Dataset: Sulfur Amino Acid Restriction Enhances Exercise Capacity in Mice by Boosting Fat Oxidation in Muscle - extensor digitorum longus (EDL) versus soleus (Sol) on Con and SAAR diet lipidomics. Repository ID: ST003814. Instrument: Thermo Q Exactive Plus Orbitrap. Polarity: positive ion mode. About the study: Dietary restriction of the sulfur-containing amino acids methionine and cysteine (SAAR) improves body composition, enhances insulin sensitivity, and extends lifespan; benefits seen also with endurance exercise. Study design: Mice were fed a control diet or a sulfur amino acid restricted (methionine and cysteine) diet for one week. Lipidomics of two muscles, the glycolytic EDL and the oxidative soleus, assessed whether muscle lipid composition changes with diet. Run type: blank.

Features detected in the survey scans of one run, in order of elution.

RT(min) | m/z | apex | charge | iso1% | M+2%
16.92 | 815.778 | 6.0e4 | - | - | -
16.96 | 284.294 | 6.4e4 | - | - | -
16.96 | 795.706 | 6.3e4 | - | - | -
16.99 | 828.718 | 5.8e4 | - | - | -
17.01 | 757.701 | 6.4e4 | - | - | -
17.03 | 619.526 | 1.4e5 | - | - | -
17.03 | 833.715 | 7.4e4 | - | - | -
17.03 | 695.521 | 7.1e4 | - | - | -
17.03 | 981.894 | 6.0e4 | - | - | -
17.03 | 792.734 | 5.6e4 | - | - | -
17.06 | 716.663 | 8.2e4 | - | - | -
17.06 | 475.414 | 8.1e4 | - | - | -
17.08 | 640.534 | 8.2e4 | - | - | -
17.08 | 363.310 | 6.3e4 | - | - | -
17.11 | 284.330 | 6.9e4 | - | - | -
17.11 | 380.336 | 5.2e4 | - | - | -
17.13 | 640.586 | 1.9e5 | - | - | -
17.13 | 934.878 | 9.2e4 | 1 | 65 | -
17.13 | 554.392 | 7.5e4 | - | - | -
17.13 | 792.669 | 6.5e4 | - | - | -
17.13 | 713.532 | 5.8e4 | - | - | -
17.13 | 844.748 | 5.5e4 | - | - | -
17.13 | 423.177 | 5.4e4 | - | - | -
17.15 | 846.291 | 1.3e5 | 1 | 71 | -
17.18 | 531.270 | 1.0e5 | - | - | -
17.18 | 654.566 | 7.2e4 | - | - | -
17.18 | 437.344 | 6.9e4 | - | - | -
17.18 | 277.179 | 6.4e4 | - | - | -
17.18 | 572.436 | 5.5e4 | - | - | -
17.20 | 671.328 | 7.6e4 | - | - | -
17.20 | 719.620 | 6.6e4 | - | - | -
17.20 | 552.483 | 6.1e4 | - | - | -
17.20 | 640.550 | 5.8e4 | - | - | -
17.22 | 975.941 | 7.2e4 | - | - | -
17.25 | 823.505 | 1.4e5 | - | - | -
17.25 | 795.472 | 1.1e5 | - | - | -
17.25 | 774.353 | 1.1e5 | - | - | -
17.25 | 809.454 | 1.1e5 | - | - | -
17.25 | 567.573 | 7.4e4 | - | - | -
17.25 | 646.378 | 5.8e4 | - | - | -
17.25 | 490.337 | 5.4e4 | - | - | -
17.25 | 312.325 | 5.3e4 | - | - | -
17.25 | 642.566 | 5.2e4 | - | - | -
17.25 | 674.619 | 5.0e4 | - | - | -
17.27 | 621.628 | 1.5e5 | - | - | -
17.27 | 551.503 | 6.9e4 | - | - | -
17.27 | 539.541 | 6.4e4 | - | - | -
17.27 | 363.310 | 5.6e4 | - | - | -
17.27 | 378.211 | 5.5e4 | - | - | -
17.27 | 266.255 | 4.9e4 | - | - | -
17.29 | 639.581 | 1.1e5 | - | - | -
17.29 | 812.706 | 7.8e4 | - | - | -
17.29 | 754.091 | 7.6e4 | - | - | -
17.29 | 626.590 | 6.6e4 | - | - | -
17.29 | 647.422 | 6.1e4 | - | - | -
17.29 | 778.798 | 5.5e4 | - | - | -
17.29 | 332.330 | 5.4e4 | - | - | -
17.32 | 528.410 | 7.4e4 | - | - | -
17.32 | 874.760 | 6.0e4 | - | - | -
17.34 | 622.632 | 6.8e4 | - | - | -
17.34 | 283.008 | 5.9e4 | - | - | -
17.36 | 647.643 | 8.6e4 | - | - | -
17.36 | 252.167 | 5.8e4 | - | - | -
17.39 | 697.537 | 1.4e5 | 1 | 42 | -
17.39 | 828.718 | 7.2e4 | - | - | -
17.39 | 367.375 | 6.0e4 | - | - | -
17.41 | 853.810 | 6.4e4 | - | - | -
17.41 | 386.380 | 5.9e4 | - | - | -
17.43 | 707.404 | 7.6e4 | - | - | -
17.43 | 787.710 | 6.8e4 | - | - | -
17.43 | 355.069 | 5.9e4 | - | - | -
17.46 | 733.664 | 6.9e4 | - | - | -
17.51 | 610.183 | 7.7e4 | - | - | -
17.51 | 710.023 | 5.0e4 | - | - | -
17.53 | 764.759 | 8.4e4 | - | - | -
17.53 | 283.282 | 6.4e4 | - | - | -
17.53 | 830.734 | 5.9e4 | - | - | -
17.55 | 795.706 | 7.7e4 | - | - | -
17.55 | 299.164 | 5.5e4 | - | - | -
17.58 | 556.529 | 1.1e5 | - | - | -
17.58 | 833.715 | 6.4e4 | - | - | -
17.58 | 484.384 | 6.1e4 | - | - | -
17.58 | 609.592 | 5.4e4 | - | - | -
17.58 | 572.436 | 5.4e4 | - | - | -
17.60 | 380.336 | 6.3e4 | - | - | -
17.60 | 386.380 | 6.2e4 | - | - | -
17.62 | 647.557 | 1.4e5 | - | - | -
17.62 | 924.858 | 9.3e4 | - | - | -
17.62 | 748.789 | 6.7e4 | - | - | -
17.62 | 284.294 | 6.5e4 | - | - | -
17.62 | 674.619 | 5.1e4 | - | - | -
17.65 | 766.532 | 6.3e4 | - | - | -
17.65 | 752.073 | 6.2e4 | - | - | -
17.67 | 602.353 | 5.3e4 | - | - | -
17.69 | 535.919 | 7.9e4 | - | - | -
17.72 | 702.400 | 6.5e4 | - | - | -
17.72 | 660.351 | 4.9e4 | - | - | -
17.74 | 696.685 | 1.0e5 | - | - | -
17.76 | 675.676 | 1.1e5 | - | - | -
17.76 | 722.524 | 7.7e4 | - | - | -
17.76 | 399.357 | 7.3e4 | - | - | -
17.76 | 266.255 | 7.3e4 | - | - | -
17.76 | 284.330 | 6.2e4 | - | - | -
17.76 | 709.579 | 5.9e4 | - | - | -
17.79 | 682.597 | 1.5e5 | - | - | -
17.79 | 620.518 | 5.7e4 | - | - | -
17.81 | 806.619 | 1.4e5 | 1 | 54 | -
17.81 | 273.257 | 1.1e5 | - | - | -
17.81 | 823.505 | 8.4e4 | - | - | -
17.81 | 671.607 | 7.9e4 | - | - | -
17.81 | 424.210 | 6.1e4 | - | - | -
17.81 | 708.027 | 5.2e4 | - | - | -
17.81 | 474.305 | 5.0e4 | - | - | -
17.83 | 584.472 | 6.8e4 | - | - | -
17.83 | 739.747 | 6.8e4 | - | - | -
17.86 | 851.536 | 1.3e5 | - | - | -
17.86 | 778.589 | 9.0e4 | - | - | -
17.86 | 782.155 | 6.8e4 | - | - | -
17.86 | 674.504 | 5.5e4 | - | - | -
17.88 | 694.598 | 1.2e5 | - | - | -
17.88 | 744.592 | 1.1e5 | 1 | 71 | -
17.88 | 400.320 | 5.8e4 | - | - | -
17.90 | 764.760 | 5.7e4 | - | - | -
17.90 | 746.509 | 4.7e4 | - | - | -
17.93 | 748.789 | 6.7e4 | - | - | -
17.93 | 756.424 | 6.2e4 | - | - | -
17.93 | 319.283 | 5.8e4 | - | - | -
17.95 | 437.344 | 6.0e4 | - | - | -
17.95 | 738.547 | 5.2e4 | - | - | -
17.98 | 536.164 | 6.8e4 | - | - | -
17.98 | 408.367 | 6.3e4 | - | - | -
18.00 | 795.706 | 7.1e4 | - | - | -
18.00 | 322.318 | 6.2e4 | - | - | -
18.00 | 767.582 | 6.1e4 | - | - | -
18.02 | 710.700 | 7.7e4 | - | - | -
18.02 | 396.228 | 6.0e4 | - | - | -
18.02 | 609.592 | 5.9e4 | - | - | -
18.02 | 778.589 | 5.6e4 | - | - | -
18.02 | 676.679 | 5.2e4 | - | - | -
18.05 | 671.328 | 6.9e4 | - | - | -
18.05 | 674.619 | 6.1e4 | - | - | -
18.05 | 790.835 | 6.0e4 | - | - | -
18.05 | 363.309 | 5.7e4 | - | - | -
18.05 | 733.664 | 5.6e4 | - | - | -
18.07 | 701.027 | 8.2e4 | - | - | -
18.09 | 701.019 | 7.6e4 | - | - | -
18.09 | 678.675 | 6.4e4 | - | - | -
18.09 | 602.353 | 5.9e4 | - | - | -
18.12 | 699.638 | 7.9e4 | - | - | -
18.12 | 704.655 | 6.5e4 | - | - | -
18.12 | 516.426 | 5.7e4 | - | - | -
18.12 | 833.715 | 5.4e4 | - | - | -
18.12 | 652.318 | 5.1e4 | - | - | -
18.14 | 528.410 | 6.0e4 | - | - | -
18.14 | 498.399 | 5.8e4 | - | - | -
18.14 | 420.265 | 5.6e4 | - | - | -
18.16 | 609.581 | 1.7e5 | - | - | -
18.16 | 430.258 | 6.7e4 | - | - | -
18.19 | 696.685 | 8.6e4 | - | - | -
18.19 | 277.179 | 7.5e4 | - | - | -
18.19 | 360.207 | 7.5e4 | - | - | -
18.19 | 420.217 | 7.1e4 | - | - | -
18.19 | 716.550 | 5.4e4 | - | - | -
18.21 | 702.212 | 9.1e4 | - | - | -
18.21 | 626.607 | 9.1e4 | - | - | -
18.21 | 923.852 | 8.2e4 | - | - | -
18.21 | 552.483 | 6.2e4 | - | - | -
18.23 | 940.878 | 1.7e5 | 1 | 72 | -
18.23 | 724.714 | 1.4e5 | - | - | -
18.23 | 674.288 | 6.0e4 | - | - | -
18.26 | 710.626 | 1.2e5 | - | - | -
18.26 | 630.511 | 1.1e5 | - | - | -
18.26 | 680.689 | 7.7e4 | - | - | -
18.30 | 256.263 | 9.3e4 | - | - | -
18.30 | 698.630 | 6.3e4 | - | - | -
18.33 | 736.644 | 9.8e4 | - | - | -
18.33 | 739.747 | 6.9e4 | - | - | -
18.33 | 822.754 | 5.6e4 | - | - | -
18.33 | 752.537 | 5.6e4 | - | - | -
18.33 | 363.309 | 5.5e4 | - | - | -
18.35 | 879.568 | 1.3e5 | - | - | -
18.35 | 851.536 | 9.1e4 | - | - | -
18.35 | 266.283 | 6.2e4 | - | - | -
18.35 | 767.582 | 6.1e4 | - | - | -
18.35 | 589.947 | 6.0e4 | - | - | -
18.35 | 647.421 | 5.7e4 | - | - | -
18.35 | 528.410 | 5.7e4 | - | - | -
18.37 | 696.648 | 8.8e4 | - | - | -
18.37 | 532.438 | 6.4e4 | - | - | -
18.37 | 716.550 | 6.2e4 | - | - | -
18.37 | 432.279 | 6.1e4 | - | - | -
18.37 | 424.210 | 5.4e4 | - | - | -
18.42 | 782.696 | 1.0e5 | - | - | -
18.42 | 572.539 | 9.2e4 | - | - | -
18.42 | 536.886 | 8.4e4 | - | - | -
18.42 | 903.818 | 6.1e4 | - | - | -
18.44 | 835.506 | 6.4e4 | - | - | -
18.44 | 534.451 | 6.4e4 | - | - | -
18.47 | 646.378 | 6.9e4 | - | - | -
18.47 | 904.692 | 6.2e4 | - | - | -
18.47 | 312.325 | 5.8e4 | - | - | -
18.47 | 893.583 | 5.6e4 | - | - | -
18.49 | 694.705 | 7.6e4 | - | - | -
18.51 | 383.330 | 7.5e4 | - | - | -
18.51 | 479.481 | 6.8e4 | - | - | -
18.51 | 807.472 | 5.7e4 | - | - | -
18.51 | 828.718 | 5.7e4 | - | - | -
18.51 | 480.185 | 4.9e4 | - | - | -
18.54 | 931.915 | 1.9e5 | 1 | 68 | -
18.54 | 505.497 | 1.1e5 | - | - | -
18.54 | 913.869 | 9.4e4 | 1 | 56 | -
18.54 | 861.747 | 6.7e4 | - | - | -
18.54 | 584.472 | 6.3e4 | - | - | -
18.54 | 444.331 | 5.9e4 | - | - | -
18.56 | 522.524 | 1.5e5 | - | - | -
18.56 | 531.271 | 7.2e4 | - | - | -
18.56 | 702.399 | 6.4e4 | - | - | -
18.58 | 823.505 | 1.8e5 | 1 | 43 | -
18.58 | 750.659 | 8.9e4 | - | - | -
18.58 | 361.326 | 6.1e4 | - | - | -
18.61 | 445.222 | 9.8e4 | - | - | -
18.61 | 448.349 | 7.3e4 | - | - | -
18.63 | 698.665 | 1.3e5 | - | - | -
18.63 | 284.294 | 7.5e4 | - | - | -
18.65 | 678.253 | 5.9e4 | - | - | -
18.65 | 493.497 | 5.8e4 | - | - | -
18.65 | 284.330 | 5.3e4 | - | - | -
18.68 | 847.561 | 1.8e5 | 1 | 52 | -
18.68 | 378.211 | 7.7e4 | - | - | -
18.68 | 550.217 | 7.3e4 | - | - | -
18.68 | 892.759 | 6.9e4 | - | - | -
18.68 | 749.077 | 6.4e4 | - | - | -
18.68 | 380.336 | 6.1e4 | - | - | -
18.68 | 492.279 | 5.0e4 | - | - | -
18.70 | 612.592 | 1.7e5 | 1 | 48 | -
18.70 | 548.539 | 1.7e5 | 1 | 37 | -
18.70 | 531.513 | 8.7e4 | - | - | -
18.70 | 730.351 | 7.0e4 | - | - | -
18.70 | 392.227 | 5.8e4 | - | - | -
18.70 | 269.099 | 5.7e4 | - | - | -
18.73 | 708.721 | 9.7e4 | - | - | -
18.73 | 731.656 | 8.6e4 | - | - | -
18.73 | 626.607 | 5.6e4 | - | - | -
18.73 | 311.294 | 5.5e4 | - | - | -
18.75 | 726.659 | 1.5e5 | 1 | 51 | -
18.77 | 516.426 | 6.5e4 | - | - | -
18.77 | 704.656 | 6.3e4 | - | - | -
18.77 | 363.309 | 5.6e4 | - | - | -
18.80 | 536.539 | 1.2e5 | - | - | -
18.80 | 280.263 | 8.1e4 | - | - | -
18.80 | 702.400 | 7.7e4 | - | - | -
18.80 | 647.642 | 7.4e4 | - | - | -
18.80 | 424.210 | 7.0e4 | - | - | -
18.82 | 519.513 | 9.0e4 | - | - | -
18.82 | 396.228 | 6.0e4 | - | - | -
18.82 | 584.472 | 5.8e4 | - | - | -
18.84 | 574.555 | 1.1e5 | - | - | -
18.84 | 907.599 | 1.0e5 | - | - | -
18.84 | 712.678 | 9.7e4 | - | - | -
18.84 | 552.483 | 8.1e4 | - | - | -
18.84 | 823.756 | 7.7e4 | - | - | -
18.84 | 860.665 | 7.1e4 | - | - | -
18.84 | 671.636 | 5.3e4 | - | - | -
18.87 | 739.574 | 1.5e5 | - | - | -
18.87 | 626.590 | 9.2e4 | - | - | -
18.87 | 904.691 | 6.7e4 | - | - | -
18.87 | 646.378 | 6.0e4 | - | - | -
18.87 | 609.592 | 5.7e4 | - | - | -
18.89 | 363.156 | 7.1e4 | - | - | -
18.89 | 337.328 | 7.1e4 | - | - | -
18.89 | 441.270 | 6.2e4 | - | - | -
18.89 | 508.456 | 5.8e4 | - | - | -
18.89 | 861.746 | 5.8e4 | - | - | -
18.91 | 277.179 | 7.9e4 | - | - | -
18.91 | 804.716 | 7.5e4 | - | - | -
18.91 | 322.318 | 6.9e4 | - | - | -
18.91 | 490.227 | 6.5e4 | - | - | -
18.91 | 448.289 | 6.5e4 | - | - | -
18.91 | 722.735 | 6.3e4 | - | - | -
18.94 | 699.638 | 7.9e4 | - | - | -
18.94 | 816.638 | 7.8e4 | - | - | -
18.94 | 312.325 | 5.5e4 | - | - | -
18.96 | 810.754 | 1.1e5 | - | - | -
18.96 | 438.226 | 8.8e4 | - | - | -
18.96 | 720.409 | 8.0e4 | - | - | -
18.96 | 399.357 | 7.4e4 | - | - | -
18.96 | 263.236 | 6.8e4 | - | - | -
18.96 | 610.184 | 5.9e4 | - | - | -
18.98 | 640.534 | 8.3e4 | - | - | -
18.98 | 707.028 | 7.3e4 | - | - | -
18.98 | 693.011 | 6.7e4 | - | - | -
18.98 | 671.607 | 6.7e4 | - | - | -
19.01 | 507.513 | 1.2e5 | - | - | -
19.01 | 851.536 | 1.1e5 | - | - | -
19.01 | 524.539 | 8.4e4 | - | - | -
19.01 | 372.346 | 6.8e4 | - | - | -
19.03 | 921.794 | 7.8e4 | - | - | -
19.03 | 766.532 | 7.3e4 | - | - | -
19.03 | 556.891 | 6.4e4 | - | - | -
19.05 | 699.360 | 8.7e4 | - | - | -
19.05 | 400.320 | 7.3e4 | - | - | -
19.05 | 698.648 | 6.5e4 | - | - | -
19.10 | 920.790 | 1.3e5 | - | - | -
19.10 | 875.592 | 1.1e5 | - | - | -
19.12 | 736.750 | 1.2e5 | - | - | -
19.12 | 837.771 | 1.0e5 | - | - | -
19.12 | 743.722 | 8.0e4 | - | - | -
19.12 | 299.163 | 7.9e4 | - | - | -
19.12 | 825.772 | 7.2e4 | - | - | -
19.12 | 488.321 | 6.5e4 | - | - | -
19.12 | 694.718 | 6.4e4 | - | - | -
19.12 | 518.368 | 5.7e4 | - | - | -
19.15 | 363.310 | 6.7e4 | - | - | -
19.15 | 848.666 | 6.7e4 | - | - | -
19.15 | 650.663 | 6.3e4 | - | - | -
19.17 | 559.544 | 7.8e4 | - | - | -
19.17 | 749.077 | 7.7e4 | - | - | -
19.17 | 654.639 | 6.7e4 | - | - | -
19.17 | 671.327 | 6.6e4 | - | - | -
19.17 | 538.555 | 6.4e4 | - | - | -
19.17 | 757.701 | 6.4e4 | - | - | -
19.19 | 863.788 | 8.5e4 | - | - | -
19.19 | 710.023 | 7.4e4 | - | - | -
19.19 | 380.336 | 6.8e4 | - | - | -
19.19 | 779.592 | 6.7e4 | - | - | -
19.22 | 521.529 | 1.2e5 | - | - | -
19.22 | 977.776 | 1.0e5 | 1 | 66 | -
19.22 | 790.588 | 8.1e4 | - | - | -
19.22 | 319.284 | 5.9e4 | - | - | -
19.24 | 947.630 | 1.6e5 | - | - | -
19.24 | 868.551 | 1.2e5 | - | - | -
19.24 | 874.784 | 1.1e5 | - | - | -
19.24 | 870.507 | 1.1e5 | - | - | -
19.24 | 311.313 | 9.3e4 | - | - | -
19.24 | 894.586 | 9.1e4 | - | - | -
19.24 | 550.217 | 7.6e4 | - | - | -
19.24 | 516.426 | 6.7e4 | - | - | -
19.24 | 448.349 | 6.3e4 | - | - | -
19.26 | 396.228 | 5.9e4 | - | - | -
19.29 | 547.544 | 1.2e5 | - | - | -
19.29 | 399.357 | 8.3e4 | - | - | -
19.29 | 660.351 | 7.9e4 | - | - | -
19.29 | 678.363 | 6.0e4 | - | - | -
19.31 | 602.586 | 1.3e5 | - | - | -
19.33 | 596.508 | 8.1e4 | - | - | -
19.33 | 736.766 | 7.7e4 | - | - | -
19.33 | 502.411 | 6.8e4 | - | - | -
19.33 | 729.705 | 5.9e4 | - | - | -
19.36 | 877.803 | 1.4e5 | - | - | -
19.36 | 922.806 | 1.4e5 | 1 | 60 | -
19.36 | 666.462 | 5.6e4 | - | - | -
19.38 | 888.799 | 9.0e4 | - | - | -
19.38 | 671.328 | 6.9e4 | - | - | -
19.40 | 590.586 | 7.6e4 | - | - | -
19.40 | 418.278 | 6.5e4 | - | - | -
19.40 | 707.028 | 6.4e4 | - | - | -
19.43 | 953.777 | 8.6e4 | - | - | -
19.43 | 839.787 | 8.1e4 | - | - | -
19.43 | 552.483 | 7.3e4 | - | - | -
19.43 | 550.217 | 7.1e4 | - | - | -
19.45 | 552.571 | 1.6e5 | - | - | -
19.45 | 702.400 | 7.8e4 | - | - | -
19.45 | 372.346 | 7.4e4 | - | - | -
19.45 | 474.305 | 7.1e4 | - | - | -
19.47 | 948.967 | 1.1e5 | 1 | 62 | -
19.47 | 480.185 | 7.0e4 | - | - | -
19.50 | 535.544 | 1.6e5 | - | - | -
19.50 | 870.753 | 1.2e5 | 1 | 72 | -
19.50 | 853.803 | 9.9e4 | - | - | -
19.50 | 266.283 | 6.6e4 | - | - | -
19.50 | 423.241 | 5.5e4 | - | - | -
19.52 | 979.792 | 1.6e5 | 1 | 64 | -
19.52 | 383.330 | 8.0e4 | - | - | -
19.54 | 430.258 | 7.3e4 | - | - | -
19.57 | 693.710 | 1.2e5 | - | - | -
19.57 | 694.717 | 9.4e4 | - | - | -
19.57 | 400.320 | 7.5e4 | - | - | -
19.57 | 790.587 | 6.7e4 | - | - | -
19.57 | 290.081 | 6.5e4 | - | - | -
19.59 | 707.028 | 6.4e4 | - | - | -
19.59 | 646.378 | 6.1e4 | - | - | -
19.61 | 566.586 | 1.3e5 | - | - | -
19.61 | 796.130 | 7.2e4 | - | - | -
19.61 | 504.316 | 7.1e4 | - | - | -
19.64 | 549.560 | 1.5e5 | - | - | -
19.64 | 448.289 | 7.8e4 | - | - | -
19.64 | 699.638 | 6.8e4 | - | - | -
19.66 | 921.614 | 1.1e5 | - | - | -
19.66 | 698.648 | 8.5e4 | - | - | -
19.66 | 975.661 | 7.8e4 | - | - | -
19.66 | 478.301 | 7.7e4 | - | - | -
19.66 | 640.586 | 6.2e4 | - | - | -
19.68 | 444.331 | 7.4e4 | - | - | -
19.68 | 702.401 | 6.5e4 | - | - | -
19.68 | 693.012 | 6.1e4 | - | - | -
19.71 | 858.752 | 1.2e5 | - | - | -
19.71 | 779.592 | 8.9e4 | - | - | -
19.71 | 917.834 | 8.4e4 | - | - | -
19.71 | 767.582 | 7.9e4 | - | - | -
19.71 | 564.373 | 7.5e4 | - | - | -
